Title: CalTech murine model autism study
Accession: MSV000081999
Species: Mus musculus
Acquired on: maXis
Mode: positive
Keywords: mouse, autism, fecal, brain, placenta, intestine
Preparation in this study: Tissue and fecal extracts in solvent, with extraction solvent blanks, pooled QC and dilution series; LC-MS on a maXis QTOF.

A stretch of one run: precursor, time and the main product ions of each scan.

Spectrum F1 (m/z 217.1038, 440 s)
major, > 25 %: 217.103
minor, ≤ 25 %: 203.163 202.097 204.011 117.063 151.942 98.975 90.947 203.014 177.005 192.969 162.931 199.038 177.955 173.010 194.987 208.962

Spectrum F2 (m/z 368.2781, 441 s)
major, > 25 %: 85.028 309.210 163.945 309.952 103.039 219.988 323.036 199.003 192.071 209.194 340.009 249.156 119.083 349.259 171.063 248.935 330.974 302.121 346.980 115.965 190.956 282.882 308.886 320.937 328.847 351.193 164.117 175.106

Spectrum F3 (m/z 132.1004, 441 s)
major, > 25 %: 132.100 86.096
minor, ≤ 25 %: 109.065 100.019 113.965

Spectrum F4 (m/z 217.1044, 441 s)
major, > 25 %: 217.106
minor, ≤ 25 %: 135.001 133.927 207.028 140.002 209.027 98.973 135.929 128.982 137.962 186.965 155.944 175.026 176.957 134.929 133.961 176.980 210.040 136.957

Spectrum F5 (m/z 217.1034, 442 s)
major, > 25 %: 217.102
minor, ≤ 25 %: 155.935 159.075 183.936 131.001 128.986 183.019 212.994 151.943 170.111 211.066 133.930 156.972 111.116 158.009 143.959 157.899 176.926 169.987 160.078 191.971

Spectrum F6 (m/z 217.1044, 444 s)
major, > 25 %: 217.104
minor, ≤ 25 %: 133.924 134.886 134.972 127.921 140.000 129.108 132.971 100.990 174.955 175.957 181.160 131.001 175.913 159.967

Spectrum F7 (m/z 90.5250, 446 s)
major, > 25 %: 87.004 88.003 77.998
minor, ≤ 25 %: 88.022

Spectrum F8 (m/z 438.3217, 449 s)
major, > 25 %: 438.322
minor, ≤ 25 %: 85.028 215.180 204.119 144.099 436.303 109.102 145.048 354.041 107.082 95.088 337.115 155.810 436.130 304.056 163.146 390.122 384.011 388.058 421.217 111.120 239.093 316.064 436.267 133.083 284.098 286.958 162.948

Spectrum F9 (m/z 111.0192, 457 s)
major, > 25 %: 99.012 88.006 87.003
minor, ≤ 25 %: 84.992 82.997 77.998 100.012 96.003 97.009 97.997 101.947 79.993 91.059

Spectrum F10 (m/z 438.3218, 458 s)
major, > 25 %: 438.322
minor, ≤ 25 %: 235.110 133.098 185.150 328.213 159.077 107.086 395.906 236.115 161.133 383.295 277.017 149.135 185.074 160.989 79.053 91.053 369.967 435.718 413.071 95.085 357.945 379.241 410.952 265.909 320.305 394.876 93.070

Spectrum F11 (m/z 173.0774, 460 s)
major, > 25 %: 173.077
minor, ≤ 25 %: 136.979 170.055 132.957 119.047 122.021 90.903 133.925 132.887 151.940 113.938 132.003 167.949 128.892 118.071 149.940 131.925

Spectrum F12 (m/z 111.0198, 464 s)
major, > 25 %: 87.004 97.009 78.998 88.006 100.013
minor, ≤ 25 %: 91.004 99.020 106.010 83.995 97.998 77.998 98.963 75.966 95.089 108.854

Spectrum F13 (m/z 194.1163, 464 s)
major, > 25 %: 194.118 135.045
minor, ≤ 25 %: 176.120 89.056 178.973 103.115 131.000 178.994 133.089 136.050 131.949 137.915 167.067 171.980 116.963 150.990 179.090 188.025

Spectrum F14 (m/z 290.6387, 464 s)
major, > 25 %: 104.104 124.997 154.963 216.875 146.060 125.029 145.032 169.054 197.167 210.977 266.121 271.030 86.098 150.097 186.905 213.040 239.106
minor, ≤ 25 %: 185.068 240.100 172.956 228.915 150.985 229.009 229.112 265.940 248.063 189.002 213.129

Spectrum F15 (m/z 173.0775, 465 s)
major, > 25 %: 173.078
minor, ≤ 25 %: 149.949 155.103 84.962 92.966 169.002 122.016 116.970

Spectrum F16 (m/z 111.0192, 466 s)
major, > 25 %: 97.009 87.004 98.001 93.000 83.994
minor, ≤ 25 %: 99.945

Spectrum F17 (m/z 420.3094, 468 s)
major, > 25 %: 420.309
minor, ≤ 25 %: 85.027 418.304 184.071 240.051 362.265 119.084 344.912 297.157 162.053 144.107 184.944 107.084 182.108 305.171 319.201 223.037 243.096 91.051 161.134 301.005 413.013 121.098 166.062 376.922 80.946 157.046 200.878

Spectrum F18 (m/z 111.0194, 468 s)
major, > 25 %: 87.004 79.000 97.010 100.014
minor, ≤ 25 %: 109.023 90.004 91.006 88.003 77.997 101.945 96.009 98.944 101.851

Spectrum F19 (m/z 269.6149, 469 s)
major, > 25 %: 136.930 192.956 169.053 245.095 154.939 227.082 214.077 184.997 140.038 162.055 205.065 215.080 265.117 128.985 131.084 203.040 239.081 241.108 148.952 168.023 178.058 212.964 238.093
minor, ≤ 25 %: 118.915 219.024 228.975 255.158 185.039

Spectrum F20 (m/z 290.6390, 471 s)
major, > 25 %: 184.070 104.105 240.095 162.944 118.921 79.052
minor, ≤ 25 %: 112.990 223.070 124.997 136.932 88.034 134.003 172.952 252.094 167.046 176.924 185.057 149.027 96.088 129.069 198.968 213.092 254.987 236.981 191.065 80.035 146.110 196.016

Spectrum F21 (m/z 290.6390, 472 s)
major, > 25 %: 289.121 156.989 275.140 96.088 251.040 288.893 112.989 158.917 159.109 209.050 257.137 261.070 104.105 149.090 172.805 88.039 156.940 235.096 285.892 162.943 240.101 91.052 124.999 171.004 184.062 257.009 133.096 142.981

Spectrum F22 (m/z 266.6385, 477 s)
major, > 25 %: 96.871 236.088 104.105 162.947 184.072 243.920 136.930 243.018 184.882 240.091 212.992 249.184 202.897 142.995 209.076 111.116 220.906 225.886 112.988 131.000 192.954 263.010 169.041 176.952 228.973 218.953 172.915

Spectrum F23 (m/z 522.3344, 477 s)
major, > 25 %: 250.084 522.339 233.059 147.074 216.030 498.498
minor, ≤ 25 %: 215.044 520.266 520.321 519.246 335.254 513.658 98.983 476.173 136.120 360.372 444.087 120.959 506.269 519.311 251.253 369.105 365.111 353.899 460.363 285.033 135.115 241.193

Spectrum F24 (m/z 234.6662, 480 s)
major, > 25 %: 127.031 186.107 230.096 194.948
minor, ≤ 25 %: 95.083 165.968 176.032 184.118 229.090 187.107 121.101 182.960 126.026 169.043 188.093 209.123 225.035 123.113 127.004 137.965 153.010 81.068 117.072 186.899 193.035 105.028

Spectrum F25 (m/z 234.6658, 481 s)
major, > 25 %: 127.030 186.105 230.096
minor, ≤ 25 %: 187.107 207.974 227.257 194.988 177.080 172.030 85.009 170.942 177.007 218.144 175.072 95.086 128.033 175.034 217.177 173.103 233.099

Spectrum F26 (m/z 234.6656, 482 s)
major, > 25 %: 186.106 127.031 230.094 95.084
minor, ≤ 25 %: 101.078 112.117 185.091 97.105 109.098 81.067 154.962 171.025 111.021 145.017 172.028 193.120 211.964 110.103 125.031 133.100 184.086 228.121 155.975 82.072 225.065 188.110 175.027 196.042

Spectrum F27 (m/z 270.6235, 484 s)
major, > 25 %: 136.928 210.964 192.953 237.099 162.943 79.055
minor, ≤ 25 %: 184.069 230.249 140.022 187.004 169.031 228.980 231.068 251.094 174.978 207.051 246.987 267.127 104.107 112.854 183.918 154.932 267.085

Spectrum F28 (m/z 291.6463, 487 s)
major, > 25 %: 240.099 184.074 125.000 118.918 241.110 136.932 266.941 249.193 262.999 156.943 251.076 173.005 205.060 143.988 158.039 213.966 249.142 253.068 135.961 157.019
minor, ≤ 25 %: 163.041 176.927 222.994 162.942 197.108 221.115 207.923 229.288

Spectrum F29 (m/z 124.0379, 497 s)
major, > 25 %: 124.037
minor, ≤ 25 %: 113.961 116.966 115.962 99.944 114.966 122.020 100.025 82.996

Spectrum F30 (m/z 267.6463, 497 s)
major, > 25 %: 240.099 184.073
minor, ≤ 25 %: 86.098 112.992 180.958 124.997 241.102 166.063 198.979 202.892 167.044 249.143 162.943 213.916 244.929 176.822 126.002 95.085 168.046 191.153 242.100

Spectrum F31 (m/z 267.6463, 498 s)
major, > 25 %: 240.099 184.073
minor, ≤ 25 %: 124.999 86.094 241.101 249.151 136.927 112.992 143.007 130.999 154.939 218.040 227.053 181.025 104.106 174.191 185.961 86.975 242.101 162.948 196.951 100.990 196.003 212.117 119.924 149.036

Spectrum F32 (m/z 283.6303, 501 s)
major, > 25 %: 136.928 210.970 192.955
minor, ≤ 25 %: 172.952 118.920 231.289 228.975 244.101 250.120 192.769 134.944 179.977 177.048 180.973 235.052 251.095 137.024 220.025 200.867 235.085 154.939 276.949 204.055 230.866 265.004 206.933 213.074 253.111

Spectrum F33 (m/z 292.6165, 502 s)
major, > 25 %: 124.998 269.980 81.067 136.928 271.983 192.959 207.007 281.919 210.965 170.912 118.922 79.054 231.097 280.098 211.986 140.970 151.907 195.040 203.184 242.101 105.065 140.896 250.105 162.947 185.073 210.922 80.062 87.099

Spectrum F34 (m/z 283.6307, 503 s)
major, > 25 %: 154.944 210.969 172.950 136.930 193.054 242.156 192.958 243.134 161.956 270.075 222.144 186.973 83.083 95.081 195.068 233.082
minor, ≤ 25 %: 97.095 167.033 252.180 214.972 241.874 123.116 177.164 228.976 273.972 163.966 256.095 241.262

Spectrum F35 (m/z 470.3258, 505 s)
major, > 25 %: 468.368 470.326 85.028
minor, ≤ 25 %: 144.102 411.246 119.083 145.052 95.084

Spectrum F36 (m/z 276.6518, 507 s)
major, > 25 %: 274.016 268.153 104.106 180.953 206.925 163.031 254.985 255.116 179.047 240.956 275.142 145.819 165.160 169.027 187.021 191.912 162.947 184.058 86.098 254.074 218.946 169.000 256.023 240.029 172.996 223.992 252.957
minor, ≤ 25 %: 98.094

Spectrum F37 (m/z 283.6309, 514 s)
major, > 25 %: 136.930 270.998 250.899 154.941 259.897 262.009 240.109 258.898 264.266 188.852 236.877 119.081 238.910 262.891 172.948
minor, ≤ 25 %: 152.943 241.867 137.133 209.082 192.950 242.281 241.959 261.078 253.887 260.882 228.974

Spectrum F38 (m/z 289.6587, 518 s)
major, > 25 %: 240.094 95.086 104.104 184.068 121.099 145.013 181.028 278.152 282.021 177.073 269.966 273.977 271.980 242.115 245.090 258.009 239.052 274.009 270.967 212.052 256.004 136.934 288.150 174.034 141.124 180.904 166.028 224.070

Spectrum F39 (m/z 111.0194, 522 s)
major, > 25 %: 87.003 78.998 100.012 88.003 97.008 77.996
minor, ≤ 25 %: 99.013 83.990 105.013 99.898 79.019 82.996

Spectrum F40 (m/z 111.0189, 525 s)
major, > 25 %: 100.013 88.004 99.011 78.996 77.998 83.995 106.014 97.005 107.016 99.949 87.003
minor, ≤ 25 %: 98.013 89.001 100.948

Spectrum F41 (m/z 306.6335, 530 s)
major, > 25 %: 136.930 88.037 210.967 192.955 95.084 154.940 121.099 263.113
minor, ≤ 25 %: 137.134 228.970 215.997 118.918 177.169 272.121 82.071 240.988 194.050 184.080 246.083 203.182 221.063 81.068 230.076 235.939 240.097 247.097 287.004 162.945

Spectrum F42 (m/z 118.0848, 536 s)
major, > 25 %: 118.086
minor, ≤ 25 %: 75.937 110.973 79.938 107.018 103.955 88.000

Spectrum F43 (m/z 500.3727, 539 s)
major, > 25 %: 500.371
minor, ≤ 25 %: 498.407 498.358 95.086 184.071 428.036 497.321 105.071 91.052 480.516 85.025 93.069 388.901 484.149 258.826 464.537 439.212 347.993 460.548 205.056 397.218 416.960 157.054 339.210 358.688 383.418 317.831 420.179

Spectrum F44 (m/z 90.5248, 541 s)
major, > 25 %: 87.004 78.998 77.997
minor, ≤ 25 %: 88.002 78.062 89.004 83.997 82.994 82.013

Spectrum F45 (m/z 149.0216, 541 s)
major, > 25 %: 149.021
minor, ≤ 25 %: 140.948 121.038

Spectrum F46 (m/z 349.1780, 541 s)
major, > 25 %: 349.173
minor, ≤ 25 %: 281.089 303.069 308.099 244.069 158.988 341.293 230.080 347.178 165.027 136.057 184.102 306.904 230.861 240.984 131.001 137.062 314.777 325.107 347.163 288.897 174.948 279.040 291.231 324.852 328.831 297.057 330.211

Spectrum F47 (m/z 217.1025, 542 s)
major, > 25 %: 217.104 135.928
minor, ≤ 25 %: 176.023 128.943 183.074 133.901 135.913 174.897 151.939 142.955

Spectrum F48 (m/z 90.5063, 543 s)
major, > 25 %: 87.004 88.003
minor, ≤ 25 %: 79.017 78.998 77.997 83.996

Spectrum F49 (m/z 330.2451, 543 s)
major, > 25 %: 330.246
minor, ≤ 25 %: 226.253 240.099 235.891 123.116 313.190 313.216 301.213 88.036 203.057 241.214 125.002 256.031 193.121 234.879 179.030 225.009 241.100 306.923 97.101 213.044 227.251 240.272 285.237 159.080 183.028 189.043 328.187

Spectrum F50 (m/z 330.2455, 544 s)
major, > 25 %: 330.244 240.097
minor, ≤ 25 %: 226.251 184.073 181.030 314.218 95.081 125.000 284.242 145.028 240.264 306.173 274.004 257.989 189.001 252.963 241.104 299.152 224.099 313.220 328.223 131.000 242.097 301.153 291.178 183.104 209.082 240.030

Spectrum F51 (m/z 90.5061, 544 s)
major, > 25 %: 87.004 88.003 77.997
minor, ≤ 25 %: 79.000 88.996 83.996 82.994
